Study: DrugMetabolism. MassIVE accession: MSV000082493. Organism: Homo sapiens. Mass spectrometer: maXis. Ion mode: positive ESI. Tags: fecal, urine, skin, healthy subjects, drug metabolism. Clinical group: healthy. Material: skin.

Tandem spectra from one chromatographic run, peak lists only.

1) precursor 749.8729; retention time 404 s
masses: [737.501, 679.461, 563.377, 505.338, 447.292, 291.213, 283.260, 273.187, 253.844, 233.173, 215.144, 204.151, 195.148, 175.132, 166.124, 157.119, 137.105, 117.088, 115.071, 108.082, 99.076, 87.037]
heights: [23, 30, 16, 21, 24, 31, 32, 15, 19, 50, 34, 24, 58, 45, 41, 44, 15, 100, 26, 54, 33, 16]

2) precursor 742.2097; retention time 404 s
masses: [740.604, 739.606, 407.303, 291.222, 234.181, 233.175, 232.164, 231.159, 204.153, 195.148, 176.134, 175.131, 166.126, 159.136, 157.122, 137.103, 117.087, 115.072, 108.082, 101.092, 99.077, 87.038]
heights: [27, 53, 12, 11, 13, 69, 10, 12, 12, 19, 9, 100, 24, 10, 25, 34, 81, 32, 48, 19, 22, 11]

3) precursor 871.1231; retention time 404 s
masses: [871.129, 868.635, 863.106, 853.577, 795.553, 737.500, 680.450, 679.465, 621.416, 505.340, 447.291, 389.247, 369.253, 331.234, 245.173, 233.177, 223.137, 186.127, 175.132, 157.122, 117.090, 99.072]
heights: [100, 16, 9, 14, 20, 16, 12, 19, 30, 22, 23, 13, 9, 15, 8, 16, 9, 13, 24, 27, 12, 10]

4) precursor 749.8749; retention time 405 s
masses: [679.452, 505.331, 447.296, 331.233, 293.201, 291.220, 283.263, 253.848, 233.173, 215.148, 195.804, 195.146, 186.122, 175.132, 166.126, 157.121, 137.104, 117.089, 115.072, 108.082, 101.091, 99.074]
heights: [18, 23, 15, 20, 21, 16, 20, 19, 59, 20, 22, 24, 18, 100, 44, 32, 88, 73, 41, 52, 28, 19]

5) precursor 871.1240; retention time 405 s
masses: [871.122, 863.108, 796.537, 795.548, 738.502, 737.499, 679.454, 622.413, 621.411, 563.372, 505.333, 447.296, 389.271, 349.263, 273.189, 233.176, 215.142, 206.142, 186.121, 175.131, 157.100, 99.075]
heights: [100, 17, 26, 60, 17, 24, 50, 19, 34, 36, 44, 60, 27, 22, 26, 53, 20, 18, 43, 38, 35, 19]

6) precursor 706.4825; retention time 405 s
masses: [706.486, 704.841, 698.820, 679.463, 612.415, 525.343, 438.794, 438.291, 409.264, 366.139, 365.137, 291.216, 283.265, 233.176, 215.142, 204.159, 186.126, 175.132, 117.087, 115.108, 115.073, 101.092]
heights: [100, 4, 4, 4, 4, 6, 4, 4, 4, 12, 76, 5, 5, 4, 4, 3, 4, 17, 8, 6, 7, 8]

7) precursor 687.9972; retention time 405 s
masses: [679.450, 367.270, 291.219, 233.174, 224.168, 214.153, 204.152, 195.803, 195.146, 175.131, 166.125, 157.120, 137.105, 118.093, 117.087, 115.109, 115.072, 108.082, 101.091, 99.076, 87.040, 81.027]
heights: [12, 10, 22, 44, 11, 10, 14, 13, 14, 53, 36, 20, 41, 12, 100, 24, 28, 71, 15, 20, 20, 10]

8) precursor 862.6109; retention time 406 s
masses: [859.578, 859.080, 737.506, 679.469, 621.420, 563.377, 447.299, 389.251, 360.251, 331.227, 302.707, 302.207, 273.186, 244.166, 233.176, 215.144, 186.122, 175.133, 157.118, 117.087, 101.092, 99.077]
heights: [42, 41, 53, 36, 39, 33, 33, 38, 35, 35, 32, 65, 69, 69, 34, 100, 58, 57, 33, 75, 37, 31]

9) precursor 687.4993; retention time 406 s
masses: [367.269, 349.260, 291.215, 243.173, 233.175, 214.151, 195.147, 185.131, 176.133, 175.131, 173.148, 166.124, 157.117, 137.103, 117.087, 115.107, 115.072, 108.082, 101.092, 99.077, 87.039, 81.026]
heights: [14, 12, 16, 21, 45, 15, 20, 16, 13, 97, 17, 22, 16, 38, 100, 22, 27, 73, 12, 41, 18, 12]

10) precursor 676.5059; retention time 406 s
masses: [367.148, 366.138, 365.137, 338.101, 337.104, 291.214, 233.172, 175.132, 173.150, 117.088, 115.109, 108.077, 99.076]
heights: [3, 7, 100, 5, 53, 5, 7, 23, 9, 22, 16, 4, 4]

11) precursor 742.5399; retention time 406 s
masses: [740.609, 739.604, 425.315, 407.292, 367.267, 291.214, 262.194, 233.174, 231.157, 224.170, 204.149, 195.140, 175.132, 166.126, 157.120, 137.102, 117.087, 115.072, 108.083, 101.092, 99.077, 87.041]
heights: [31, 91, 10, 9, 12, 23, 10, 28, 9, 10, 10, 11, 100, 19, 21, 21, 96, 19, 34, 16, 19, 16]

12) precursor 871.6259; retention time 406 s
masses: [871.626, 858.255, 853.586, 795.553, 737.496, 680.447, 679.458, 621.422, 505.332, 447.283, 389.245, 331.734, 302.710, 270.707, 234.174, 233.172, 206.139, 186.122, 175.128, 157.118, 117.085, 115.070]
heights: [100, 15, 20, 35, 39, 22, 47, 41, 25, 37, 35, 19, 18, 17, 21, 44, 26, 18, 41, 15, 31, 16]

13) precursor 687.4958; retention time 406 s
masses: [349.260, 309.225, 291.218, 233.174, 215.152, 214.155, 195.801, 195.149, 185.134, 175.131, 173.151, 166.125, 157.121, 137.104, 118.091, 117.087, 115.108, 115.072, 108.082, 101.092, 99.076, 87.038]
heights: [10, 8, 15, 52, 9, 22, 8, 13, 13, 73, 21, 18, 18, 33, 12, 100, 10, 29, 62, 22, 20, 16]

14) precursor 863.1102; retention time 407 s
masses: [795.547, 737.496, 679.458, 621.419, 564.394, 563.377, 505.334, 448.296, 389.258, 360.248, 331.228, 302.208, 273.185, 244.166, 233.174, 215.145, 186.123, 175.131, 157.119, 157.103, 117.087, 101.093]
heights: [36, 54, 50, 46, 30, 60, 51, 28, 56, 27, 56, 59, 70, 100, 46, 69, 72, 65, 33, 29, 77, 32]

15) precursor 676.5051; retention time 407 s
masses: [673.493, 366.138, 365.138, 349.261, 338.108, 337.104, 297.281, 291.216, 283.263, 233.174, 203.164, 176.130, 175.131, 174.147, 173.151, 133.085, 117.088, 115.106, 115.070, 108.082, 101.093, 99.077]
heights: [5, 19, 100, 5, 7, 79, 3, 4, 4, 11, 3, 5, 23, 5, 26, 4, 29, 17, 6, 4, 3, 6]

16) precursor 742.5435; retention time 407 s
masses: [740.608, 739.611, 541.395, 291.216, 234.182, 233.175, 224.169, 204.152, 195.148, 175.131, 173.116, 166.128, 159.139, 158.121, 137.103, 118.091, 117.086, 115.071, 108.083, 101.094, 99.077, 87.040]
heights: [34, 58, 8, 11, 6, 39, 13, 13, 7, 81, 7, 20, 7, 6, 22, 17, 100, 31, 29, 14, 19, 17]

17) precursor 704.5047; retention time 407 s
masses: [563.362, 525.351, 496.329, 390.263, 366.139, 365.138, 283.263, 273.184, 247.828, 235.152, 233.180, 232.111, 215.143, 213.120, 175.130, 157.117, 133.085, 117.087, 115.109, 108.082, 87.038, 81.064]
heights: [14, 11, 9, 8, 17, 100, 25, 9, 9, 8, 13, 10, 7, 10, 30, 12, 10, 39, 7, 12, 10, 8]

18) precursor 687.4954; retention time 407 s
masses: [349.258, 291.220, 243.174, 234.178, 233.174, 214.154, 204.155, 195.148, 185.133, 175.131, 173.151, 166.125, 157.120, 137.104, 117.088, 115.109, 115.072, 108.082, 101.092, 99.077, 87.039, 81.026]
heights: [12, 19, 19, 12, 59, 21, 13, 21, 15, 86, 34, 23, 16, 38, 100, 19, 39, 73, 19, 29, 14, 20]

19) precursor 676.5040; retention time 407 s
masses: [407.300, 366.140, 365.136, 338.105, 337.105, 291.216, 234.180, 233.173, 176.136, 175.165, 175.131, 174.156, 173.151, 157.120, 137.105, 117.087, 115.108, 101.092]
heights: [5, 17, 100, 13, 57, 6, 3, 9, 7, 3, 33, 6, 25, 3, 5, 41, 18, 5]

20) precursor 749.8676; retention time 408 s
masses: [737.498, 679.456, 621.429, 563.372, 505.336, 447.294, 291.218, 253.847, 235.160, 233.175, 215.148, 195.149, 186.122, 175.132, 166.124, 157.119, 137.103, 117.087, 115.070, 108.081, 99.076, 87.040]
heights: [20, 29, 23, 21, 24, 29, 29, 19, 17, 52, 28, 27, 29, 43, 43, 21, 53, 100, 33, 43, 40, 29]

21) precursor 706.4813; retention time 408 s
masses: [706.484, 703.505, 679.457, 496.354, 447.293, 366.137, 365.135, 328.170, 291.217, 283.263, 261.132, 233.175, 215.143, 195.145, 175.130, 166.127, 157.124, 117.088, 115.109, 115.070, 99.076, 87.042]
heights: [100, 5, 5, 5, 5, 11, 70, 4, 7, 14, 5, 10, 8, 5, 17, 6, 5, 14, 10, 5, 6, 5]

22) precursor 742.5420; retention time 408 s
masses: [740.615, 739.606, 483.340, 367.268, 349.257, 291.216, 262.194, 233.176, 231.159, 204.148, 195.152, 176.133, 175.133, 166.126, 157.119, 137.103, 117.087, 115.071, 108.082, 101.091, 99.076, 87.039]
heights: [29, 57, 12, 9, 14, 31, 10, 78, 11, 10, 10, 13, 88, 22, 15, 32, 100, 47, 51, 19, 34, 16]

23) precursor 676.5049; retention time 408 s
masses: [366.143, 365.137, 349.263, 338.115, 337.102, 291.212, 283.264, 234.179, 233.173, 231.196, 175.131, 174.145, 173.152, 145.125, 118.088, 117.088, 115.108, 115.071, 101.092, 99.076]
heights: [14, 100, 4, 4, 41, 11, 4, 5, 15, 6, 36, 5, 31, 4, 4, 41, 33, 5, 6, 8]

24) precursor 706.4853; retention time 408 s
masses: [706.483, 704.967, 704.490, 621.409, 496.332, 465.342, 389.255, 366.136, 365.137, 291.215, 284.267, 283.264, 267.179, 233.172, 232.113, 186.124, 175.130, 157.120, 137.102, 117.087, 108.078, 99.075]
heights: [100, 4, 6, 5, 4, 4, 4, 13, 66, 7, 4, 11, 7, 21, 3, 5, 22, 9, 5, 15, 7, 9]

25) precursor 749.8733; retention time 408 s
masses: [679.462, 621.421, 505.337, 389.257, 291.222, 273.190, 253.841, 234.832, 233.175, 215.148, 196.144, 195.146, 186.124, 175.130, 166.126, 159.135, 157.123, 137.104, 117.088, 115.072, 108.082, 99.076]
heights: [23, 22, 26, 23, 29, 25, 29, 27, 64, 49, 20, 43, 19, 94, 100, 25, 45, 45, 81, 42, 81, 42]

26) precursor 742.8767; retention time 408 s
masses: [740.617, 739.603, 465.343, 349.257, 291.218, 262.190, 233.173, 231.163, 195.149, 186.122, 176.131, 175.132, 166.127, 157.120, 137.105, 118.092, 117.087, 115.072, 108.082, 101.093, 99.075, 87.040]
heights: [32, 43, 8, 21, 36, 8, 59, 9, 13, 15, 11, 68, 25, 28, 33, 11, 100, 33, 37, 12, 42, 11]

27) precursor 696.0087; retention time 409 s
masses: [696.005, 563.381, 505.335, 496.326, 467.309, 447.297, 438.289, 409.267, 389.254, 380.245, 351.224, 331.221, 272.193, 267.173, 244.166, 186.123, 157.118, 157.104, 117.087, 108.083, 101.093, 99.077]
heights: [33, 34, 31, 38, 57, 45, 32, 43, 33, 54, 34, 44, 36, 38, 47, 37, 34, 30, 100, 49, 35, 43]

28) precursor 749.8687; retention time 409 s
masses: [737.503, 621.417, 564.382, 505.337, 447.293, 291.216, 273.190, 244.166, 233.176, 224.167, 215.149, 206.139, 195.148, 186.122, 175.131, 166.125, 157.120, 137.104, 117.088, 108.082, 99.077, 87.039]
heights: [21, 19, 15, 21, 20, 31, 16, 29, 69, 26, 48, 16, 23, 28, 57, 65, 30, 52, 100, 51, 41, 28]

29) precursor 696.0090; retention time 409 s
masses: [696.000, 505.335, 467.307, 447.293, 438.791, 438.288, 429.286, 409.268, 389.257, 380.245, 351.225, 267.173, 247.827, 244.167, 233.175, 175.131, 173.153, 166.126, 137.101, 117.087, 99.076, 81.026]
heights: [44, 33, 66, 31, 45, 100, 33, 44, 57, 51, 36, 57, 45, 34, 35, 37, 39, 35, 31, 41, 47, 37]

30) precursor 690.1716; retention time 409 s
masses: [505.331, 447.291, 273.194, 233.174, 224.171, 215.148, 214.154, 195.803, 195.148, 186.122, 185.131, 175.132, 173.152, 166.126, 157.121, 137.103, 117.088, 115.108, 115.071, 108.081, 99.075, 81.026]
heights: [34, 47, 32, 96, 43, 87, 81, 35, 32, 72, 35, 88, 79, 98, 56, 75, 100, 69, 58, 89, 38, 50]

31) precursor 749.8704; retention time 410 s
masses: [679.466, 621.421, 505.333, 447.295, 291.217, 273.191, 244.166, 233.172, 215.152, 206.139, 195.803, 195.149, 186.123, 175.132, 166.125, 157.120, 137.103, 117.087, 115.072, 108.082, 101.092, 99.077]
heights: [19, 20, 23, 22, 30, 19, 25, 50, 27, 18, 22, 41, 22, 67, 50, 23, 41, 100, 34, 61, 22, 29]

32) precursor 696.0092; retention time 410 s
masses: [679.460, 564.371, 563.376, 525.350, 506.340, 505.341, 487.344, 467.310, 448.294, 447.292, 438.289, 409.268, 389.251, 380.252, 247.827, 233.173, 215.147, 175.131, 166.125, 117.087, 115.072, 108.082]
heights: [65, 41, 36, 50, 47, 50, 42, 55, 39, 73, 42, 100, 44, 42, 44, 82, 64, 77, 36, 82, 34, 53]

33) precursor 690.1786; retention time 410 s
masses: [621.419, 563.378, 505.332, 447.295, 389.252, 244.169, 233.176, 215.150, 214.155, 195.801, 195.146, 186.123, 185.134, 175.131, 173.151, 166.126, 137.105, 117.087, 115.108, 115.071, 108.082, 99.076]
heights: [31, 43, 34, 38, 30, 26, 46, 35, 65, 26, 48, 50, 28, 80, 35, 57, 61, 100, 47, 30, 63, 39]

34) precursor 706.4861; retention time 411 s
masses: [706.481, 704.830, 704.494, 467.309, 366.140, 365.137, 305.872, 291.216, 284.264, 283.260, 233.173, 186.123, 175.131, 173.152, 166.125, 157.121, 137.103, 117.087, 115.109, 115.070, 108.082, 99.076]
heights: [100, 10, 5, 5, 12, 71, 5, 7, 5, 11, 15, 5, 18, 4, 5, 13, 6, 27, 4, 7, 4, 7]

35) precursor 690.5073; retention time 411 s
masses: [621.416, 505.337, 447.288, 291.216, 244.164, 233.173, 224.166, 215.149, 214.152, 195.803, 186.125, 185.133, 175.131, 173.150, 166.125, 157.117, 137.104, 117.088, 115.071, 108.082, 101.092, 81.026]
heights: [33, 48, 36, 30, 27, 50, 29, 37, 37, 48, 33, 37, 78, 39, 53, 44, 82, 100, 27, 79, 29, 43]

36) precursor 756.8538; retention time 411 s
masses: [754.618, 753.615, 737.497, 679.462, 621.413, 582.415, 554.374, 525.353, 467.809, 467.310, 438.285, 409.265, 305.873, 302.209, 273.187, 267.173, 233.173, 186.125, 175.133, 157.117, 117.090, 99.077]
heights: [39, 38, 34, 53, 38, 33, 71, 59, 66, 57, 100, 71, 75, 33, 54, 33, 35, 43, 38, 61, 40, 42]

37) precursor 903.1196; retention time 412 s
masses: [903.124, 901.616, 901.151, 900.635, 900.259, 900.147, 899.644, 899.139, 883.406, 795.551, 737.505, 621.417, 505.355, 329.150, 294.203, 186.121, 175.130, 159.093, 157.101, 117.085, 101.093, 99.075]
heights: [100, 57, 4, 12, 3, 5, 8, 3, 3, 6, 4, 3, 3, 3, 3, 3, 3, 2, 4, 6, 5, 3]

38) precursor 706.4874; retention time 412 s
masses: [706.482, 704.970, 704.499, 525.859, 438.289, 367.143, 366.139, 365.138, 357.203, 325.221, 305.871, 283.265, 247.829, 233.174, 175.132, 157.120, 137.102, 117.087, 115.069, 108.081, 101.092, 99.077]
heights: [100, 4, 4, 4, 5, 4, 11, 54, 5, 4, 9, 8, 8, 9, 11, 5, 5, 24, 4, 7, 5, 6]

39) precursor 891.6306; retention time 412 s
masses: [888.593, 888.103, 887.604, 853.580, 679.454, 621.416, 505.332, 447.296, 389.268, 360.253, 331.228, 302.708, 302.209, 301.205, 273.188, 244.168, 243.159, 233.176, 215.143, 186.121, 175.131, 117.088]
heights: [90, 100, 82, 28, 28, 28, 34, 32, 35, 29, 41, 26, 55, 25, 25, 48, 30, 37, 38, 29, 57, 66]

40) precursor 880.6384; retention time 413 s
masses: [878.688, 483.361, 475.295, 425.310, 407.296, 388.283, 320.232, 311.882, 291.719, 291.215, 262.196, 244.163, 233.174, 217.106, 204.153, 200.124, 175.132, 159.134, 157.121, 137.103, 117.089, 101.092]
heights: [14, 16, 17, 24, 21, 13, 15, 14, 16, 39, 25, 14, 52, 29, 51, 13, 100, 22, 27, 49, 38, 38]

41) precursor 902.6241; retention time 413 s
masses: [902.622, 900.658, 900.127, 899.716, 899.648, 898.670, 854.599, 738.504, 737.502, 679.472, 677.452, 563.370, 505.335, 447.294, 389.270, 374.749, 360.257, 303.721, 233.174, 175.133, 117.084, 99.077]
heights: [100, 4, 6, 4, 3, 3, 2, 2, 4, 4, 3, 4, 4, 2, 3, 2, 2, 2, 3, 2, 4, 4]

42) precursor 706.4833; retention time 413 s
masses: [706.482, 704.830, 679.456, 563.371, 496.821, 496.325, 366.141, 365.135, 325.218, 306.210, 291.211, 262.192, 233.174, 213.119, 204.151, 186.120, 175.130, 166.125, 117.085, 108.082, 99.077, 87.041]
heights: [100, 8, 6, 7, 5, 5, 18, 47, 6, 11, 4, 5, 10, 6, 5, 8, 16, 5, 20, 7, 11, 9]

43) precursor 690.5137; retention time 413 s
masses: [679.457, 621.418, 505.332, 447.294, 253.846, 244.167, 233.175, 224.170, 215.148, 195.804, 195.150, 186.122, 175.131, 166.126, 157.103, 137.104, 117.088, 115.073, 108.083, 101.090, 99.077, 81.026]
heights: [31, 32, 23, 29, 32, 22, 40, 18, 42, 25, 20, 40, 93, 63, 18, 53, 85, 46, 100, 20, 22, 31]

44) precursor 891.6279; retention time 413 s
masses: [888.609, 888.102, 887.597, 853.586, 737.502, 679.459, 621.433, 505.333, 447.297, 389.256, 331.225, 302.210, 273.187, 244.166, 215.145, 186.124, 185.114, 175.131, 157.117, 117.088, 115.072, 101.091]
heights: [35, 100, 64, 30, 28, 28, 23, 32, 38, 31, 26, 25, 43, 56, 39, 46, 28, 52, 28, 39, 27, 42]

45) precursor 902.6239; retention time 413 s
masses: [902.622, 900.681, 900.629, 900.145, 899.615, 892.128, 795.559, 737.520, 677.446, 622.427, 621.435, 563.376, 389.269, 360.747, 264.186, 244.160, 233.174, 215.144, 186.118, 157.103, 117.090, 99.075]
heights: [100, 3, 6, 8, 2, 2, 1, 2, 1, 2, 2, 2, 2, 2, 1, 2, 1, 3, 2, 2, 3, 2]

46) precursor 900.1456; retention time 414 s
masses: [900.142, 897.635, 853.583, 796.540, 795.538, 754.430, 738.513, 737.503, 621.418, 563.376, 505.334, 487.339, 444.834, 332.143, 320.235, 302.711, 281.207, 255.230, 175.135, 157.110, 117.085, 87.041]
heights: [100, 15, 32, 30, 27, 15, 26, 21, 35, 28, 18, 19, 18, 16, 18, 18, 15, 21, 19, 31, 53, 27]

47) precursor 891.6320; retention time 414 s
masses: [888.601, 888.099, 887.600, 737.497, 679.465, 621.421, 563.379, 505.337, 447.299, 389.263, 360.248, 331.227, 302.208, 273.186, 244.163, 233.176, 215.146, 186.123, 175.131, 117.089, 115.071, 101.092]
heights: [47, 100, 66, 42, 40, 46, 53, 59, 41, 49, 39, 51, 87, 79, 91, 42, 76, 98, 58, 96, 50, 37]

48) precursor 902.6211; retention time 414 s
masses: [902.623, 900.640, 900.150, 899.602, 795.562, 738.511, 737.506, 680.441, 679.458, 621.429, 563.379, 505.331, 447.289, 429.277, 331.733, 273.186, 235.163, 206.138, 186.122, 157.105, 117.087, 101.099]
heights: [100, 10, 7, 2, 1, 1, 4, 1, 4, 4, 2, 2, 1, 1, 2, 2, 2, 2, 6, 2, 2, 1]

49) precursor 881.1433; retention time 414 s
masses: [367.270, 349.260, 320.242, 291.719, 291.215, 262.196, 233.172, 231.155, 224.167, 204.158, 195.150, 176.136, 175.132, 159.133, 157.119, 137.105, 117.087, 115.072, 108.083, 101.092, 99.079, 87.040]
heights: [24, 34, 30, 19, 24, 31, 86, 17, 21, 15, 30, 26, 100, 24, 39, 33, 76, 31, 18, 16, 19, 21]

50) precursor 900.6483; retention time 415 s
masses: [900.645, 899.147, 897.655, 737.507, 679.482, 622.414, 621.416, 563.376, 505.340, 503.319, 447.296, 445.288, 389.253, 264.179, 244.166, 233.175, 215.142, 186.125, 175.131, 157.103, 117.084, 99.074]
heights: [100, 20, 20, 31, 23, 12, 27, 27, 47, 17, 16, 18, 14, 14, 25, 16, 16, 16, 28, 23, 30, 14]

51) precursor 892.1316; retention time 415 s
masses: [888.098, 795.541, 737.499, 679.463, 621.417, 563.383, 505.329, 447.295, 389.250, 331.229, 302.208, 273.187, 244.166, 233.174, 215.143, 186.123, 175.132, 157.118, 117.086, 115.073, 101.093, 99.077]
heights: [50, 40, 51, 44, 40, 38, 40, 48, 54, 65, 88, 90, 89, 48, 100, 49, 56, 44, 37, 36, 46, 39]

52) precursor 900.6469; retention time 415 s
masses: [900.644, 899.133, 898.606, 898.179, 853.583, 737.496, 679.451, 621.416, 563.418, 563.379, 537.452, 505.332, 302.208, 273.189, 244.166, 215.152, 206.135, 186.123, 175.132, 157.103, 117.088, 101.090]
heights: [100, 19, 18, 16, 40, 25, 43, 44, 17, 25, 17, 30, 15, 31, 32, 21, 31, 41, 28, 16, 29, 21]

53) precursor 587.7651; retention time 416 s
masses: [586.043, 558.019, 541.403, 483.354, 425.303, 291.214, 283.164, 251.183, 233.175, 204.156, 175.131, 166.126, 157.121, 137.103, 125.991, 117.089, 115.070, 109.060, 108.083, 101.091, 99.075, 87.040]
heights: [31, 19, 8, 14, 12, 25, 9, 9, 21, 22, 100, 46, 10, 50, 8, 67, 25, 9, 46, 16, 24, 18]

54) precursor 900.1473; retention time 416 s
masses: [900.142, 898.628, 898.176, 897.661, 896.885, 892.609, 853.582, 795.539, 737.504, 679.467, 622.420, 621.417, 621.385, 563.377, 505.337, 476.337, 407.300, 389.253, 371.232, 186.118, 175.132, 117.089]
heights: [100, 12, 25, 25, 10, 11, 23, 25, 22, 28, 21, 20, 18, 32, 21, 10, 11, 12, 11, 12, 34, 17]

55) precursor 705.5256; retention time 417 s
masses: [563.378, 366.142, 365.137, 349.257, 305.870, 283.262, 267.176, 234.176, 233.174, 204.158, 195.148, 175.132, 174.154, 173.151, 166.128, 157.122, 137.105, 117.088, 115.070, 108.081, 101.093, 77.054]
heights: [8, 21, 100, 12, 8, 11, 7, 9, 11, 11, 8, 47, 9, 18, 11, 16, 14, 55, 8, 29, 8, 8]

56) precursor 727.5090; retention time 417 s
masses: [727.507, 725.911, 725.844, 725.586, 725.534, 725.171, 725.031, 686.382, 685.424, 665.447, 664.454, 398.770, 309.279, 261.130, 243.172, 214.153, 187.951, 175.134, 166.121, 117.087, 115.107, 99.077]
heights: [100, 4, 7, 45, 16, 8, 9, 4, 4, 4, 7, 4, 11, 4, 5, 4, 5, 9, 6, 16, 5, 8]

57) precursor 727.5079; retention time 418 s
masses: [727.507, 725.828, 725.586, 725.533, 725.491, 725.035, 724.601, 717.795, 687.435, 686.430, 665.474, 495.333, 440.217, 315.282, 311.294, 309.278, 273.192, 243.173, 214.147, 117.088, 108.084, 81.025]
heights: [100, 3, 15, 8, 12, 3, 3, 3, 4, 3, 3, 3, 3, 3, 3, 12, 5, 4, 5, 8, 5, 5]

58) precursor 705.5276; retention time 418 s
masses: [505.329, 496.345, 409.280, 366.136, 365.136, 358.201, 350.248, 309.283, 291.225, 283.265, 233.173, 203.093, 175.131, 173.151, 173.114, 166.125, 137.105, 117.086, 115.109, 115.069, 99.077, 87.038]
heights: [4, 5, 5, 16, 100, 4, 4, 6, 5, 4, 9, 4, 25, 16, 5, 7, 11, 40, 14, 9, 5, 8]

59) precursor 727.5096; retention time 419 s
masses: [727.508, 726.006, 725.821, 725.587, 725.530, 725.508, 725.156, 725.023, 724.029, 665.465, 664.455, 318.180, 309.277, 243.173, 233.205, 233.171, 229.065, 175.130, 173.149, 144.103, 115.107, 99.076]
heights: [100, 2, 2, 11, 8, 8, 8, 12, 3, 3, 3, 2, 7, 2, 2, 3, 2, 7, 5, 2, 3, 3]

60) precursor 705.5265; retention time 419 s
masses: [438.285, 366.136, 365.135, 358.205, 291.220, 262.192, 233.175, 195.148, 186.128, 176.135, 175.131, 174.153, 173.151, 159.136, 157.119, 137.100, 117.087, 115.108, 115.070, 108.083, 99.076, 87.039]
heights: [7, 23, 100, 8, 19, 15, 29, 11, 8, 7, 46, 10, 29, 7, 13, 8, 65, 37, 22, 10, 15, 9]
